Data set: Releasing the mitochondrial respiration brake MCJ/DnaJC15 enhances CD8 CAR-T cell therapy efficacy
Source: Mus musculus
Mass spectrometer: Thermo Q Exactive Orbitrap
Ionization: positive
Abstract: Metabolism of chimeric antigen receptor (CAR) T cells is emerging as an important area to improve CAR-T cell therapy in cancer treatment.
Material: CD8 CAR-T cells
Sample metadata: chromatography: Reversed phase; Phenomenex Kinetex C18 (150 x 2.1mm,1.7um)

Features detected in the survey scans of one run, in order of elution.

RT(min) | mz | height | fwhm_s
2.02 | 646.408 | 1.6e5 | 10
2.02 | 286.958 | 1.4e5 | 2
2.02 | 284.961 | 1.4e5 | 2
2.02 | 523.359 | 1.3e5 | 10
2.02 | 397.325 | 1.3e5 | 15
2.02 | 838.559 | 1.2e5 | 6
2.02 | 638.404 | 9.9e4 | 13
2.02 | 239.164 | 8.6e4 | 11
2.02 | 689.422 | 7.5e4 | 10
2.02 | 660.424 | 5.3e5 | 11
2.02 | 354.249 | 3.0e5 | 3
2.02 | 365.278 | 2.7e5 | 2
2.02 | 308.207 | 1.9e5 | 4
2.02 | 788.544 | 1.6e5 | 8
2.02 | 812.544 | 1.3e5 | 12
2.02 | 862.544 | 1.1e5 | 11
2.02 | 337.222 | 1.1e5 | 3
2.02 | 636.424 | 9.6e4 | 10
2.02 | 99.014 | 9.1e4 | 2
2.02 | 622.372 | 6.9e4 | 15
2.02 | 672.423 | 6.8e4 | 12
2.02 | 868.532 | 5.1e4 | 4
2.02 | 720.554 | 4.8e4 | 7
2.02 | 849.567 | 4.7e4 | 2
2.03 | 790.559 | 6.6e5 | 16
2.03 | 244.264 | 4.5e5 | 4
2.03 | 770.561 | 3.0e5 | 21
2.03 | 240.232 | 2.0e5 | 3
2.03 | 502.293 | 1.9e5 | 4
2.03 | 406.748 | 1.4e5 | 15
2.03 | 209.154 | 1.4e5 | 5
2.03 | 787.669 | 1.3e5 | 11
2.03 | 634.408 | 1.2e5 | 8
2.03 | 442.337 | 1.1e5 | 3
2.03 | 689.560 | 1.1e5 | 11
2.03 | 443.233 | 1.1e5 | 2
2.03 | 810.532 | 1.0e5 | 12
2.03 | 256.263 | 1.0e5 | 16
2.03 | 821.530 | 9.1e4 | 25
2.03 | 545.343 | 8.9e4 | 8
2.03 | 304.285 | 8.6e4 | 3
2.03 | 351.283 | 8.1e4 | 8
2.03 | 583.256 | 7.5e4 | 2
2.03 | 317.196 | 7.1e4 | 2
2.03 | 482.324 | 6.5e4 | 13
2.03 | 630.413 | 6.2e4 | 5
2.03 | 144.138 | 5.9e4 | 3
2.03 | 195.895 | 4.8e4 | 15
2.03 | 295.227 | 1.3e6 | 3
2.03 | 522.356 | 4.3e5 | 11
2.03 | 622.408 | 3.7e5 | 13
2.03 | 524.371 | 3.6e5 | 14
2.03 | 781.558 | 3.1e5 | 13
2.03 | 610.372 | 2.9e5 | 8
2.03 | 430.748 | 2.8e5 | 14
2.03 | 846.549 | 2.8e5 | 15
2.03 | 688.419 | 2.0e5 | 8
2.03 | 596.356 | 1.9e5 | 10
2.03 | 732.610 | 1.5e5 | 12
2.03 | 359.204 | 1.4e5 | 3
2.03 | 774.566 | 1.2e5 | 8
2.03 | 676.419 | 1.1e5 | 5
2.03 | 719.570 | 1.1e5 | 8
2.03 | 702.544 | 1.1e5 | 16
2.03 | 707.542 | 1.1e5 | 15
2.03 | 213.601 | 1.1e5 | 4
2.03 | 830.555 | 1.0e5 | 11
2.03 | 814.688 | 9.8e4 | 15
2.03 | 796.549 | 9.6e4 | 11
2.03 | 185.117 | 7.7e4 | 6
2.03 | 348.274 | 6.4e4 | 3
2.03 | 81.395 | 4.9e4 | 12
2.04 | 418.748 | 1.0e6 | 27
2.04 | 353.230 | 6.8e5 | 3
2.04 | 313.237 | 6.4e5 | 3
2.04 | 203.091 | 4.2e5 | 3
2.04 | 620.393 | 2.3e5 | 9
2.04 | 666.398 | 1.2e5 | 10
2.04 | 313.162 | 1.2e5 | 4
2.04 | 89.843 | 1.0e5 | 5
2.04 | 725.557 | 9.2e4 | 14
2.04 | 818.591 | 8.9e4 | 9
2.04 | 879.542 | 8.8e4 | 10
2.04 | 706.595 | 8.7e4 | 6
2.04 | 812.673 | 8.1e4 | 8
2.04 | 521.344 | 7.8e4 | 5
2.04 | 882.495 | 6.8e4 | 4
2.04 | 183.138 | 6.6e4 | 6
2.04 | 664.419 | 6.0e4 | 12
2.04 | 420.251 | 5.1e4 | 2
2.04 | 322.186 | 4.7e5 | 3
2.04 | 832.587 | 4.5e5 | 16
2.04 | 580.361 | 4.2e5 | 13
2.04 | 650.440 | 3.3e5 | 12
2.04 | 157.050 | 3.1e5 | 3
2.04 | 294.155 | 2.7e5 | 3
2.04 | 200.237 | 2.5e5 | 3
2.04 | 494.324 | 2.0e5 | 8
2.04 | 636.388 | 1.7e5 | 11
2.04 | 608.393 | 1.6e5 | 11
